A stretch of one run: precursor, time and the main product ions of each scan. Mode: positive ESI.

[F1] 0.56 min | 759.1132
+++, over 50%: [622.030]
++, 10 to 50%: [121.066, 138.091, 623.027]
+, up to 10%: [139.095, 540.009]

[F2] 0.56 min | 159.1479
+++, over 50%: [159.148]
++, 10 to 50%: [86.095, 142.123]
+, up to 10%: [87.099, 106.994, 107.955, 114.972, 115.974, 135.941, 138.953, 142.069, 153.000, 153.957]

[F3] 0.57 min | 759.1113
+++, over 50%: [622.028]
++, 10 to 50%: [121.065, 138.091]
+, up to 10%: [540.009, 623.037]

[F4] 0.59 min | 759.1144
+++, over 50%: [622.028]
++, 10 to 50%: [121.066, 138.090, 623.033]
+, up to 10%: [122.069, 477.995, 624.029]

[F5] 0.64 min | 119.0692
+++, over 50%: [90.092, 100.073]

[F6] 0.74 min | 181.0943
+++, over 50%: [181.097]
++, 10 to 50%: [159.967, 163.081]
+, up to 10%: [85.953, 113.968, 120.084, 130.083, 131.968, 141.958, 143.974, 154.095, 155.978, 157.975, 167.042, 177.004, 178.984]

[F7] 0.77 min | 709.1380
+++, over 50%: [622.035]
++, 10 to 50%: [88.113, 602.020, 705.999, 706.995]
+, up to 10%: [210.922, 219.999, 248.957, 270.988, 311.003, 393.981, 406.987, 434.972, 558.018, 594.188, 623.035, 624.024, 671.833]

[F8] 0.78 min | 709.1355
+++, over 50%: [622.027]
++, 10 to 50%: [88.116, 269.934, 558.016, 623.033, 624.030, 705.972, 706.971]
+, up to 10%: [228.908, 229.929, 267.943, 305.958, 335.158, 413.983, 456.995, 576.832, 684.840, 686.992]

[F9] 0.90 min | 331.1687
+++, over 50%: [120.081, 166.085]
++, 10 to 50%: [167.089]
+, up to 10%: [103.056, 131.053, 135.093, 149.062, 162.102, 168.102, 221.058, 267.074, 306.875]

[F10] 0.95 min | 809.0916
+++, over 50%: [644.016]
++, 10 to 50%: [188.067, 251.094, 621.964, 622.035, 745.735]
+, up to 10%: [183.060, 306.074, 361.879, 386.095, 480.062, 484.078, 501.006, 568.141, 572.091, 575.002, 645.043, 746.936]

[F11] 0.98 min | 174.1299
+++, over 50%: [114.091]
++, 10 to 50%: [131.119]
+, up to 10%: [110.913, 115.088, 127.981, 131.091, 132.003, 132.114, 145.004, 148.083, 155.062, 165.101]

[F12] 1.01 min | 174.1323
+++, over 50%: [114.092, 131.118]
++, 10 to 50%: [174.132]
+, up to 10%: [84.960, 85.962, 101.942, 113.112, 115.097, 126.967, 132.003, 164.978, 171.850]

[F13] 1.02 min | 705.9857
+++, over 50%: [644.011, 705.982]
++, 10 to 50%: [248.977, 351.059, 453.021, 602.022, 645.020]
+, up to 10%: [88.955, 174.878, 270.922, 281.957, 310.932, 418.009, 443.140, 467.072, 581.981, 601.013, 631.445]

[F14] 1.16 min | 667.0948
+++, over 50%: [622.025]
++, 10 to 50%: [623.032]
+, up to 10%: [229.921, 267.938, 309.949, 329.957, 331.955, 352.933, 353.953, 385.240, 416.970, 475.998, 487.769, 558.071, 586.393, 612.267, 621.302, 622.543]

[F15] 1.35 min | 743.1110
+++, over 50%: [622.036]
++, 10 to 50%: [122.096, 290.002, 393.959, 539.997, 623.029, 705.964]
+, up to 10%: [123.096, 210.897, 246.814, 288.826, 351.960, 476.493, 520.004, 602.028, 610.045, 624.769, 643.995]

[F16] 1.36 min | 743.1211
+++, over 50%: [622.031]
++, 10 to 50%: [105.070, 122.096, 644.004]
+, up to 10%: [123.101, 187.949, 203.049, 205.977, 239.102, 309.959, 331.955, 358.394, 477.987, 538.976, 540.006, 617.375, 623.022, 623.053]

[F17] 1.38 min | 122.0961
+++, over 50%: [105.070]
++, 10 to 50%: [122.097]

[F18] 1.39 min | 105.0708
+++, over 50%: [105.071]
+, up to 10%: [74.999, 79.056]

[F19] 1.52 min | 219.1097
+++, over 50%: [212.949, 219.112]
++, 10 to 50%: [90.043, 90.056, 124.079, 149.132, 154.943, 162.086, 172.133, 184.100, 202.108, 205.952, 217.096]

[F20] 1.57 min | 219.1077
+++, over 50%: [202.104, 210.997, 217.100, 219.110]
++, 10 to 50%: [98.021, 113.059, 131.051, 132.096, 163.004, 176.990, 183.106, 200.931, 201.923, 212.945, 214.945, 215.044]

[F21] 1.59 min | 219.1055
+++, over 50%: [217.106]
++, 10 to 50%: [124.078, 133.103, 134.016, 144.070, 160.095, 169.040, 193.005, 201.100, 201.126, 202.104]

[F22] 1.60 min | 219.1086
+++, over 50%: [217.105, 219.110]
++, 10 to 50%: [105.009, 178.934, 190.959, 201.095, 212.950, 216.021]

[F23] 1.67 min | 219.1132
+++, over 50%: [217.105, 219.111]
++, 10 to 50%: [100.077, 138.123, 178.910, 194.938, 209.799]
+, up to 10%: [125.985]

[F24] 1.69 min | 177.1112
+++, over 50%: [100.990, 104.052, 114.971, 149.987, 150.013, 164.975]
++, 10 to 50%: [102.933]

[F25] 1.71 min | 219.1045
+++, over 50%: [217.104, 219.108]
++, 10 to 50%: [159.005, 168.915, 176.931, 195.028, 204.090, 214.946]

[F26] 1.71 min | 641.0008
+++, over 50%: [602.023, 641.006]
++, 10 to 50%: [309.956, 351.959, 352.019, 355.964, 399.217, 428.852, 436.018, 459.986, 484.227, 491.095, 542.003, 601.861, 603.051, 618.797, 620.865, 638.972]

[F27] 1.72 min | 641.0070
+++, over 50%: [602.019]
++, 10 to 50%: [188.031, 199.045, 199.917, 247.974, 288.932, 289.795, 302.948, 335.952, 379.004, 395.957, 406.017, 415.970, 435.969, 438.962, 441.195, 506.437, 529.245]

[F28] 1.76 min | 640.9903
+++, over 50%: [602.023, 640.998]
++, 10 to 50%: [256.045, 330.107, 330.941, 333.068, 338.021, 346.971, 438.323, 455.383, 477.979, 480.702, 508.933, 519.996, 523.905, 538.017, 542.003, 588.066]

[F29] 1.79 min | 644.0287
+++, over 50%: [641.006]
++, 10 to 50%: [220.059, 286.932, 291.116, 386.007, 393.957, 437.961, 540.471, 582.027, 602.005, 602.059, 637.978, 641.172, 641.511]
+, up to 10%: [278.962, 287.840, 600.129, 606.094]

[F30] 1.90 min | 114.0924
+++, over 50%: [114.092]
+, up to 10%: [90.948, 100.939, 108.958]

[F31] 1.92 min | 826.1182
+++, over 50%: [622.028]
++, 10 to 50%: [188.070, 205.098, 623.018]
+, up to 10%: [191.957, 204.998, 206.098, 246.915, 249.902, 289.948, 373.958, 455.990, 477.987, 515.439, 540.009, 621.967, 624.023, 625.032]

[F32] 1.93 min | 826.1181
+++, over 50%: [622.028]
++, 10 to 50%: [188.071, 205.097, 540.013, 623.033]
+, up to 10%: [159.091, 393.970, 475.996, 558.010, 624.037]

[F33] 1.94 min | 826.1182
+++, over 50%: [622.030]
++, 10 to 50%: [188.070, 205.095, 623.029]
+, up to 10%: [540.006]

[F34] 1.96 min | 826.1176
+++, over 50%: [622.028]
++, 10 to 50%: [188.070, 205.097, 623.031]
+, up to 10%: [206.099, 540.009, 621.938]

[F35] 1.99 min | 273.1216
+++, over 50%: [273.123]
++, 10 to 50%: [186.091]
+, up to 10%: [117.065, 152.965, 166.974, 186.977, 192.927, 198.115, 212.203, 217.098, 227.116, 231.074, 238.059, 247.011, 249.974]

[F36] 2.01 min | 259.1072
+++, over 50%: [259.106]
++, 10 to 50%: [126.032, 132.100, 192.996, 228.171, 241.099, 244.121]
+, up to 10%: [132.992, 140.117, 141.088, 150.054, 170.115, 175.144, 213.012, 213.103, 216.135, 224.110, 253.044]

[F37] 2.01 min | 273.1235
+++, over 50%: [273.125]
++, 10 to 50%: [166.977, 177.031, 215.115, 227.115]
+, up to 10%: [84.965, 101.061, 114.072, 158.095, 158.966, 166.864, 214.110, 219.067, 228.109, 246.996, 252.002, 253.120, 268.159]

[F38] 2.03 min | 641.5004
+++, over 50%: [602.032, 641.507]
++, 10 to 50%: [212.094, 216.985, 278.118, 291.092, 363.923, 365.106, 412.828, 431.169, 436.081, 452.851, 465.020, 551.561, 561.348, 563.529, 582.032, 602.158]

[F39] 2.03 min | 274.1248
+++, over 50%: [274.123]
+, up to 10%: [113.106, 125.091, 143.121, 157.098, 158.103, 159.091, 172.952, 187.055, 193.098, 197.841, 207.098, 215.117, 227.135, 231.084, 250.930, 251.991, 262.065]

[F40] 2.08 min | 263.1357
+++, over 50%: [261.130]
++, 10 to 50%: [263.136]

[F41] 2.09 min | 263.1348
+++, over 50%: [261.131]
++, 10 to 50%: [263.134]

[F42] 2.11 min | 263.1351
+++, over 50%: [261.130]
++, 10 to 50%: [263.135]

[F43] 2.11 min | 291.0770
+++, over 50%: [289.088, 291.080]
++, 10 to 50%: [182.079, 221.066, 232.085, 244.122, 249.030, 251.083, 265.100]
+, up to 10%: [119.093, 141.048, 159.034, 184.072, 205.204, 207.059, 231.082, 247.098, 262.155]

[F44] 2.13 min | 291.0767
+++, over 50%: [289.089]
++, 10 to 50%: [221.071, 273.171, 291.077]
+, up to 10%: [84.960, 144.065, 151.094, 165.054, 177.043, 182.086, 192.997, 208.070, 236.038, 245.091, 247.100, 248.036, 265.094, 289.042]

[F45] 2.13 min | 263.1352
+++, over 50%: [261.130]
++, 10 to 50%: [263.135]
+, up to 10%: [86.097]

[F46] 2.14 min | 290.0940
+++, over 50%: [231.083]
++, 10 to 50%: [97.102, 129.084, 144.066, 145.019, 154.049, 177.044, 183.109, 189.122, 199.069, 220.141, 225.104, 228.079, 228.199, 243.111, 245.030, 247.075, 257.067]

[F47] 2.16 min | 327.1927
+++, over 50%: [327.190]
++, 10 to 50%: [275.166]
+, up to 10%: [151.086, 152.086, 165.097, 197.095, 230.000, 234.065, 234.095, 264.876, 268.276, 284.126, 290.108, 295.142, 302.219, 307.112, 310.147, 317.670]

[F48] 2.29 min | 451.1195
+++, over 50%: [451.123]
+, up to 10%: [84.083, 122.985, 127.053, 130.087, 168.076, 254.127, 287.145, 291.923, 302.135, 307.134, 327.062, 379.985, 416.986, 420.820, 426.152, 430.159, 449.189]

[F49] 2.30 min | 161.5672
+++, over 50%: [126.045, 139.052, 148.055]
++, 10 to 50%: [114.847, 119.001, 122.040, 140.054, 143.008]
+, up to 10%: [100.973, 104.032, 112.998, 113.036, 119.070, 135.049, 139.981]

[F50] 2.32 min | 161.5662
+++, over 50%: [126.044, 139.053]
++, 10 to 50%: [113.035, 145.018, 148.056]
+, up to 10%: [119.001, 122.047, 125.039, 128.041, 135.048, 137.009, 137.045, 138.124, 142.999, 149.054]

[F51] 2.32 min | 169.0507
+++, over 50%: [126.044, 169.051]
++, 10 to 50%: [123.857, 132.982, 134.032, 138.037, 139.049, 144.979, 146.044, 147.036, 148.054]
+, up to 10%: [132.957, 133.072, 151.080, 155.026]

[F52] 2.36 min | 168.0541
+++, over 50%: [168.053]
++, 10 to 50%: [126.044, 139.052]
+, up to 10%: [84.962, 102.971, 103.955, 113.036, 121.064, 124.102, 135.047, 144.907, 146.042, 146.064, 148.061, 149.060, 162.004]

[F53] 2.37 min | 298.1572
+++, over 50%: [89.061, 103.040, 133.085, 283.174]
++, 10 to 50%: [87.048, 103.077, 131.070, 177.113, 209.103, 251.151]
+, up to 10%: [111.059, 130.085, 163.096, 175.094, 178.113, 195.123, 207.123, 279.136]

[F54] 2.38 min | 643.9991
+++, over 50%: [644.008]
++, 10 to 50%: [602.019, 641.004, 642.009]
+, up to 10%: [145.016, 171.097, 287.135, 319.018, 384.076, 416.151, 430.946, 518.232, 547.049, 575.522, 603.017, 622.033, 639.300, 641.511]

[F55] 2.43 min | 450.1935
+++, over 50%: [363.161, 450.195]
++, 10 to 50%: [89.064, 93.077, 224.008, 305.156, 371.229, 410.175, 434.679, 447.047]
+, up to 10%: [106.072, 127.065, 161.033, 261.005, 301.069, 335.225, 349.651, 364.175]

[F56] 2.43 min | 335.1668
+++, over 50%: [335.169]
++, 10 to 50%: [252.108, 307.034]
+, up to 10%: [79.056, 87.082, 129.071, 129.102, 131.118, 139.018, 146.060, 216.132, 232.148, 244.109, 249.127, 252.135, 292.147, 295.062, 316.132]

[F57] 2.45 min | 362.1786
+++, over 50%: [362.177]
+, up to 10%: [116.050, 116.072, 129.102, 157.065, 187.097, 189.123, 199.070, 223.114, 230.109, 251.138, 258.112, 259.070, 285.904, 302.140, 320.123, 332.174, 346.197]

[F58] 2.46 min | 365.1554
+++, over 50%: [365.158]
++, 10 to 50%: [363.162]
+, up to 10%: [116.075, 120.077, 147.018, 171.147, 175.040, 204.088, 209.047, 213.120, 220.020, 233.066, 275.103, 275.142, 275.793, 317.082, 321.168, 333.124]

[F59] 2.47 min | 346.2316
+++, over 50%: [327.200]
++, 10 to 50%: [89.061, 133.085, 177.112, 328.204]
+, up to 10%: [90.064, 134.089, 221.137, 329.206, 344.228]

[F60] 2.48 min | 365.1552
+++, over 50%: [365.156]
++, 10 to 50%: [363.164]
+, up to 10%: [231.081, 278.114, 305.158, 306.163]

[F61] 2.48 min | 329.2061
+++, over 50%: [89.061, 133.086, 327.200]
++, 10 to 50%: [134.089, 177.112]
+, up to 10%: [90.065, 178.115, 221.137, 239.148, 283.175, 329.206]

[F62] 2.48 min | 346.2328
+++, over 50%: [327.201]
++, 10 to 50%: [89.061, 133.086, 177.112, 328.204]
+, up to 10%: [183.078, 221.137, 329.205, 344.228]

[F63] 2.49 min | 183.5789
+++, over 50%: [161.065]
++, 10 to 50%: [139.052, 145.018, 148.057, 163.027]
+, up to 10%: [97.967, 126.043, 135.051, 152.060, 159.971, 162.066, 181.038]

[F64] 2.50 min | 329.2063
+++, over 50%: [89.061, 133.086, 327.201]
++, 10 to 50%: [177.112]
+, up to 10%: [90.064, 134.089, 178.115, 221.138, 239.148, 283.174]

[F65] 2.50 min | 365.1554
+++, over 50%: [363.162]
++, 10 to 50%: [365.159]
+, up to 10%: [305.156]

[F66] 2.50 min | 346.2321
+++, over 50%: [327.200]
++, 10 to 50%: [89.061, 133.086, 177.112, 328.204]
+, up to 10%: [134.090, 183.079, 221.137, 329.206, 344.228]

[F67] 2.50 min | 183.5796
+++, over 50%: [161.065]
++, 10 to 50%: [139.052, 148.060, 159.969]
+, up to 10%: [100.028, 119.001, 121.017, 124.993, 126.046, 131.972, 135.050, 143.004, 145.017, 152.059, 163.025]

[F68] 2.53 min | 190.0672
+++, over 50%: [139.051, 161.066, 190.067]
++, 10 to 50%: [144.000, 144.052, 146.018, 148.055, 178.996]
+, up to 10%: [139.986, 144.098, 145.015, 149.952, 167.968, 188.084]

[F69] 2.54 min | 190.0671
+++, over 50%: [190.067]
++, 10 to 50%: [126.043, 139.054, 148.056, 161.066]
+, up to 10%: [100.029, 105.033, 144.040, 145.015, 146.042, 157.044, 162.074, 163.027, 165.003, 165.982, 168.053, 168.192, 178.997]

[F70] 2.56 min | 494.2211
+++, over 50%: [494.217]
++, 10 to 50%: [407.177, 415.249, 476.211]
+, up to 10%: [127.089, 133.082, 177.118, 196.096, 209.027, 217.090, 243.139, 317.322, 363.366, 366.657, 377.200, 408.189, 450.226, 485.445]

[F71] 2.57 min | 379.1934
+++, over 50%: [379.193]
++, 10 to 50%: [377.139]
+, up to 10%: [116.070, 154.055, 170.007, 186.060, 196.032, 202.858, 214.038, 218.976, 240.104, 240.261, 254.920, 269.935, 295.133, 319.147, 333.166, 372.007]

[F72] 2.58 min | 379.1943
+++, over 50%: [379.190]
++, 10 to 50%: [377.132]
+, up to 10%: [124.076, 131.004, 191.058, 211.093, 243.139, 249.988, 250.898, 306.131, 311.195, 315.130, 327.978, 336.009, 355.177, 355.971, 358.027, 360.148]

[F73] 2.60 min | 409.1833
+++, over 50%: [409.183]
++, 10 to 50%: [407.193]
+, up to 10%: [118.067, 121.099, 132.099, 213.080, 227.128, 232.116, 245.140, 251.086, 287.171, 309.172, 319.149, 339.211, 343.144, 343.990, 391.128, 406.197]

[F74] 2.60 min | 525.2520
+++, over 50%: [525.246]
++, 10 to 50%: [212.083, 523.250]
+, up to 10%: [166.894, 188.090, 198.066, 211.973, 247.087, 254.106, 373.183, 384.651, 409.187, 417.141, 427.204, 437.229, 483.048, 505.187, 522.233]

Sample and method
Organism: Homo sapiens
MS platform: maXis
Study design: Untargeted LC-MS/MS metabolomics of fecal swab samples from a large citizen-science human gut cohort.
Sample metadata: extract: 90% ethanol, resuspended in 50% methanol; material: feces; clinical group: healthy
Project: AmericanGut3K dataset
Accession: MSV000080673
